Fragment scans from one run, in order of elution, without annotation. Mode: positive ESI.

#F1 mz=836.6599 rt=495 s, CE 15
70.065(45%);84.081(56%);86.097(53%);110.071(56%);120.081(75%);129.102(100%);
136.076(89%);707.199(53%);715.136(48%);735.704(66%);738.900(96%);756.072(53%);
766.384(74%);778.617(70%);798.713(47%);814.232(73%);815.438(80%);815.944(62%);
816.499(53%);816.918(51%);818.086(55%);834.544(56%)

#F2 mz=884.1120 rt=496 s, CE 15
84.080(73%);86.096(47%);120.081(100%);129.102(55%);136.076(58%);755.391(58%);
781.995(65%);783.948(53%);793.747(50%);805.396(60%);817.844(54%);821.048(60%);
821.473(56%);841.849(49%);855.066(50%);857.427(55%);857.526(65%);858.110(45%);
863.636(48%);870.395(45%);873.911(47%);881.566(55%)

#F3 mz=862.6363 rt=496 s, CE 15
61.962(100%);68.006(74%);68.033(60%);97.981(77%);120.080(55%);125.999(77%);
129.102(64%);136.076(55%);204.178(60%);733.730(66%);768.903(79%);770.490(67%);
770.672(64%);787.229(61%);803.148(67%);812.053(80%);816.385(85%);818.612(78%);
827.668(60%);832.951(66%);837.048(75%);849.111(76%)

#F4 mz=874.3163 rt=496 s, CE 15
86.096(72%);120.080(100%);129.101(78%);159.091(39%);686.705(46%);713.842(40%);
754.761(44%);755.716(46%);762.152(47%);788.153(40%);802.427(52%);819.000(40%);
822.617(43%);825.982(80%);831.122(47%);839.094(44%);844.621(88%);845.848(60%);
848.498(84%);854.795(49%);866.033(40%);871.199(68%)

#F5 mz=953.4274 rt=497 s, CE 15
86.096(69%);120.082(73%);120.955(54%);129.103(100%);136.075(53%);152.853(73%);
327.820(60%);704.338(59%);827.688(75%);835.049(70%);863.516(70%);880.946(56%);
881.711(55%);920.275(72%);929.795(55%);932.606(57%);932.897(71%);942.482(70%);
945.182(51%);946.006(73%);946.114(58%);953.434(64%)

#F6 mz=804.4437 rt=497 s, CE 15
70.065(89%);86.096(75%);120.080(100%);129.102(97%);136.075(73%);159.091(47%);
705.056(62%);728.956(48%);732.385(44%);737.391(46%);748.423(56%);749.674(46%);
760.281(79%);760.934(60%);767.998(50%);774.321(48%);780.720(47%);782.592(54%);
782.887(46%);800.399(42%);802.060(84%);802.510(45%)

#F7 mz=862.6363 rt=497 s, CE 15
129.102(100%);136.075(57%);254.926(91%);688.475(50%);695.631(56%);715.289(49%);
735.504(37%);770.539(45%);800.201(37%);809.451(52%);811.347(56%);813.847(41%);
817.012(56%);818.820(57%);827.499(46%);829.189(44%);831.433(47%);834.593(54%);
840.091(39%);855.925(50%);860.076(42%);860.497(56%)

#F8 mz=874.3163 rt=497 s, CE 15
84.081(52%);86.096(70%);120.080(46%);129.102(74%);136.075(73%);771.278(44%);
793.897(48%);800.555(44%);820.401(48%);820.786(64%);825.216(80%);828.123(100%);
835.817(51%);860.609(53%);863.413(53%);863.959(65%);864.425(74%);864.781(49%);
864.847(58%);866.919(47%);867.032(67%);872.266(50%)

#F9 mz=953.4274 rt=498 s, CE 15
86.096(34%);120.081(36%);129.101(35%);724.493(26%);762.273(24%);837.452(40%);
843.112(29%);844.367(26%);874.766(24%);896.348(28%);901.692(40%);903.473(32%);
906.464(25%);907.828(37%);910.868(25%);926.213(23%);940.880(25%);946.699(36%);
949.422(35%);950.431(29%);950.556(34%);953.434(100%)

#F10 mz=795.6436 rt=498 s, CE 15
70.066(72%);84.080(72%);86.097(88%);110.071(77%);120.081(98%);129.102(90%);
136.076(100%);169.133(46%);235.111(37%);616.334(35%);644.821(46%);695.092(81%);
755.995(65%);758.626(42%);766.690(42%);768.698(36%);771.535(57%);774.003(39%);
777.013(43%);784.130(57%);791.798(67%);792.583(37%)

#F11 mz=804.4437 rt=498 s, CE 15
70.065(38%);84.081(100%);86.096(51%);110.072(39%);120.080(97%);129.103(44%);
136.075(89%);159.090(31%);209.090(31%);307.182(31%);563.801(32%);649.036(37%);
684.484(68%);705.357(37%);749.384(44%);761.242(32%);765.729(58%);775.242(34%);
777.596(32%);793.383(40%);794.713(33%);802.042(64%)

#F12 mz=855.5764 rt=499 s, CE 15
53.965(70%);54.004(65%);60.067(70%);84.059(66%);96.039(100%);120.080(73%);
129.102(71%);132.919(64%);133.870(91%);170.081(64%);215.809(81%);244.983(82%);
710.982(63%);717.934(88%);763.280(81%);808.288(79%);811.467(64%);812.516(73%);
824.460(86%);834.016(87%);839.224(82%);849.635(86%)

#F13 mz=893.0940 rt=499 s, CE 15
84.081(58%);86.096(63%);120.080(83%);129.102(87%);157.928(60%);795.869(64%);
819.819(51%);833.657(52%);840.478(69%);846.208(47%);846.278(55%);862.578(69%);
863.963(59%);870.028(83%);872.592(64%);875.154(49%);877.812(53%);886.154(59%);
886.736(63%);890.470(50%);890.643(100%);890.973(73%)

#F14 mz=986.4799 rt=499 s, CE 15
86.097(63%);120.081(54%);129.102(54%);759.102(56%);841.874(69%);847.242(100%);
859.399(60%);866.213(54%);874.727(58%);921.993(71%);934.144(60%);937.505(68%);
950.480(61%);964.046(72%);964.780(58%);966.751(67%);968.661(79%);972.826(58%);
978.466(66%);982.202(72%);983.347(64%);984.273(76%)

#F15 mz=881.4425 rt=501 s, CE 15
70.065(56%);120.081(74%);129.102(53%);136.076(63%);691.303(54%);738.365(52%);
744.405(64%);763.653(56%);808.667(62%);816.177(51%);819.337(65%);836.483(52%);
849.905(50%);853.232(54%);853.257(64%);854.872(50%);867.969(83%);868.069(53%);
868.912(53%);875.387(59%);875.897(100%);877.540(71%)

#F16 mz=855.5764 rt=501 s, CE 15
70.065(60%);86.096(70%);110.071(50%);120.080(97%);129.103(67%);136.075(56%);
651.921(100%);676.932(48%);744.236(49%);752.396(54%);764.210(54%);765.081(57%);
771.369(51%);781.078(77%);800.101(54%);802.495(91%);806.165(75%);828.037(51%);
830.812(74%);836.939(60%);849.546(48%);849.934(65%)

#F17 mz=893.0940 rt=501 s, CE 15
84.080(60%);86.097(56%);110.071(37%);120.080(100%);129.102(62%);136.075(33%);
754.478(56%);831.341(46%);832.300(66%);834.749(80%);852.906(33%);856.427(37%);
862.261(52%);863.451(35%);865.418(36%);870.262(68%);876.921(35%);877.186(37%);
881.566(46%);881.950(33%);886.276(40%);891.020(37%)

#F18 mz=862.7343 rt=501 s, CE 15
70.065(66%);84.080(68%);86.097(73%);129.102(100%);136.075(85%);731.159(67%);
760.019(45%);766.061(60%);778.062(62%);784.003(88%);791.629(48%);793.634(46%);
812.115(44%);812.139(56%);831.100(86%);833.500(44%);836.698(77%);850.317(61%);
852.594(51%);853.312(46%);856.156(57%);860.788(49%)

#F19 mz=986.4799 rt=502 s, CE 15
86.096(68%);120.080(47%);707.333(46%);844.148(52%);844.921(54%);859.171(70%);
874.886(57%);880.152(64%);909.421(100%);909.843(49%);915.369(65%);923.571(47%);
930.717(52%);950.637(67%);951.627(75%);955.013(49%);963.775(55%);973.598(83%);
977.628(62%);977.703(49%);979.198(82%);984.349(57%)

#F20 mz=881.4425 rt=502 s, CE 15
110.072(46%);120.081(46%);661.080(53%);706.927(54%);717.100(67%);753.198(59%);
759.717(50%);761.379(64%);778.663(45%);798.800(43%);803.416(55%);827.434(84%);
836.128(72%);837.985(65%);848.172(50%);851.546(73%);861.163(62%);863.015(65%);
873.335(58%);875.617(100%);876.584(47%);879.933(45%)

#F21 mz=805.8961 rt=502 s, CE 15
54.970(54%);56.948(87%);61.930(56%);62.968(67%);63.063(42%);65.896(80%);
68.908(53%);86.096(56%);90.950(53%);113.068(46%);120.081(65%);129.102(60%);
164.924(45%);176.865(63%);191.879(70%);197.826(68%);251.060(62%);717.711(64%);
751.773(84%);762.910(75%);794.862(47%);796.098(100%)

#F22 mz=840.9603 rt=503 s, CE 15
84.080(52%);86.097(69%);120.081(62%);129.101(79%);136.074(63%);170.881(35%);
246.268(36%);684.238(35%);692.499(72%);699.711(61%);717.426(50%);760.316(75%);
772.181(50%);783.814(100%);795.599(38%);802.223(57%);805.569(38%);815.768(83%);
817.792(38%);821.359(35%);822.969(39%);829.323(35%)

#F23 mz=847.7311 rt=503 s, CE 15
86.097(29%);120.079(55%);129.103(59%);136.077(44%);229.035(28%);726.374(45%);
741.597(35%);742.691(36%);744.122(32%);756.274(38%);757.033(32%);761.151(29%);
776.007(32%);804.836(28%);811.984(38%);829.139(37%);829.681(32%);833.973(41%);
839.990(52%);844.577(40%);845.480(33%);847.731(100%)

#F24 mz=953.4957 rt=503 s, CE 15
120.081(32%);129.102(33%);129.882(50%);264.966(33%);828.404(30%);830.345(29%);
853.890(40%);869.527(46%);870.477(23%);875.558(25%);899.836(24%);912.466(29%);
919.392(63%);920.297(69%);927.840(29%);936.530(25%);939.891(24%);940.801(53%);
941.826(38%);947.996(35%);951.624(30%);953.496(100%)

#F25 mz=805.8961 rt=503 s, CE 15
70.066(46%);84.081(51%);86.097(60%);110.070(59%);120.080(95%);129.101(83%);
136.075(92%);213.979(100%);297.262(45%);713.514(44%);716.289(63%);720.912(44%);
747.949(50%);779.238(50%);779.879(44%);780.605(52%);793.433(66%);793.523(56%);
794.677(51%);799.013(43%);801.858(52%);804.003(76%)

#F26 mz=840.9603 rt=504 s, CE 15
70.064(33%);84.081(69%);86.096(100%);120.081(65%);129.102(72%);136.075(42%);
729.455(58%);733.916(69%);736.041(34%);751.725(60%);768.408(76%);768.658(35%);
800.730(77%);814.749(61%);824.914(42%);825.888(39%);827.797(41%);828.135(86%);
834.505(35%);834.927(42%);836.307(52%);839.320(37%)

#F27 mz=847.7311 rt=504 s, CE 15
84.081(59%);86.096(61%);120.081(94%);129.101(64%);136.076(55%);755.248(46%);
756.287(44%);775.016(92%);778.312(69%);778.572(100%);778.707(44%);785.852(78%);
797.408(43%);800.247(52%);810.622(43%);819.310(89%);823.701(52%);826.593(48%);
840.546(60%);841.202(44%);843.537(71%);843.570(49%)

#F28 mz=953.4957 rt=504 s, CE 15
86.096(28%);110.070(24%);116.886(41%);136.075(37%);805.304(31%);845.112(51%);
856.420(31%);895.557(36%);896.109(35%);899.416(24%);907.939(25%);917.209(33%);
928.827(24%);929.323(27%);933.353(26%);933.833(24%);935.132(69%);938.047(28%);
945.941(27%);948.373(32%);951.803(40%);953.505(100%)

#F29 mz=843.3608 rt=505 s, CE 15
50.951(54%);52.929(49%);64.971(57%);67.963(58%);72.076(56%);77.919(57%);
86.096(50%);86.977(58%);87.085(70%);119.065(100%);120.083(58%);129.102(63%);
130.924(52%);166.950(85%);203.785(47%);244.037(61%);349.937(49%);747.626(55%);
792.380(72%);803.802(55%);808.869(46%);827.127(84%)

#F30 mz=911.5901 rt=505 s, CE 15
86.096(67%);120.081(46%);129.102(54%);705.857(35%);786.157(37%);789.595(58%);
827.144(39%);831.456(41%);834.915(42%);845.389(42%);863.556(40%);864.851(42%);
870.311(59%);880.048(40%);880.477(41%);885.398(40%);885.950(38%);887.952(100%);
896.073(37%);897.101(36%);899.655(44%);908.387(38%)

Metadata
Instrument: Waters SYNAPT G2-S
